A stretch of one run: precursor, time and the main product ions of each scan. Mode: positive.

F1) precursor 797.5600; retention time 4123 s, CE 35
- tall (over 40%): 441.274; 599.338
- medium (10 to 40%): 423.292; 581.466; 617.278
- short (up to 10%): 405.445; 616.654

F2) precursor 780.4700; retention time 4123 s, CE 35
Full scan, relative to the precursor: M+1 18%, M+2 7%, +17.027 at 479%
- tall (over 40%): 423.196; 424.478; 581.489; 582.426
- medium (10 to 40%): 378.274; 600.320; 618.538; 740.524; 747.574
- short (up to 10%): 404.889; 622.199

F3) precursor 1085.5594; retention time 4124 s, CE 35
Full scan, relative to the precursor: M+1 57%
- tall (over 40%): 423.338; 566.954; 581.458; 725.210; 743.003
- medium (10 to 40%): 405.397; 599.392; 760.932; 923.195
- short (up to 10%): 419.151; 441.506; 501.109; 549.115; 584.838

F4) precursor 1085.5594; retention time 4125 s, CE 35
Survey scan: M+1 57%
- tall (over 40%): 743.760

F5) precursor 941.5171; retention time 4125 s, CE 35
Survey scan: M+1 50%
- tall (over 40%): 603.385; 797.352
- medium (10 to 40%): 597.090; 598.293; 599.581; 605.004; 646.605; 869.468
- short (up to 10%): 439.119

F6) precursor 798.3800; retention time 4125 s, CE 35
- tall (over 40%): 441.276; 599.373
- medium (10 to 40%): 423.363; 581.335; 617.133
- short (up to 10%): 405.320

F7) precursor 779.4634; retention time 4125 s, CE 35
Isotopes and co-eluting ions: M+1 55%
- tall (over 40%): 406.371; 582.404
- medium (10 to 40%): 338.995; 351.324; 387.781; 441.148; 529.471; 581.436; 599.233; 632.068; 744.420
- short (up to 10%): 424.695; 600.393

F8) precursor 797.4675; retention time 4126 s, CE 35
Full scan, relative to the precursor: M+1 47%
- tall (over 40%): 423.402; 441.295; 599.342
- medium (10 to 40%): 581.415; 617.069
- short (up to 10%): 405.388; 616.389; 635.168

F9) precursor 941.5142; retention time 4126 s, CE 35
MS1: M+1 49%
- tall (over 40%): 439.485; 500.557; 531.258; 794.745
- medium (10 to 40%): 363.206; 419.263; 597.559; 602.737; 795.484
- short (up to 10%): 421.390

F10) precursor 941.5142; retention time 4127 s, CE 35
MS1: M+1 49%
- tall (over 40%): 566.701; 795.870; 924.922
- medium (10 to 40%): 598.446; 603.727; 715.944

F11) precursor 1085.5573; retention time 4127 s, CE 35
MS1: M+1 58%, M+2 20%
- tall (over 40%): 743.000; 939.338
- medium (10 to 40%): 416.517; 582.568

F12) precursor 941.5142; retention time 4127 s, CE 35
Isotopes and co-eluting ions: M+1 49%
- tall (over 40%): 603.868; 796.023; 797.189; 896.812; 910.230; 924.078
- medium (10 to 40%): 470.116; 829.319

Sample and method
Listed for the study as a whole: food metagenome, blank sample
Instrument: LTQ-FT (Thermo Fisher Scientific)
This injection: organism: food metagenome; food: Tofu
Study: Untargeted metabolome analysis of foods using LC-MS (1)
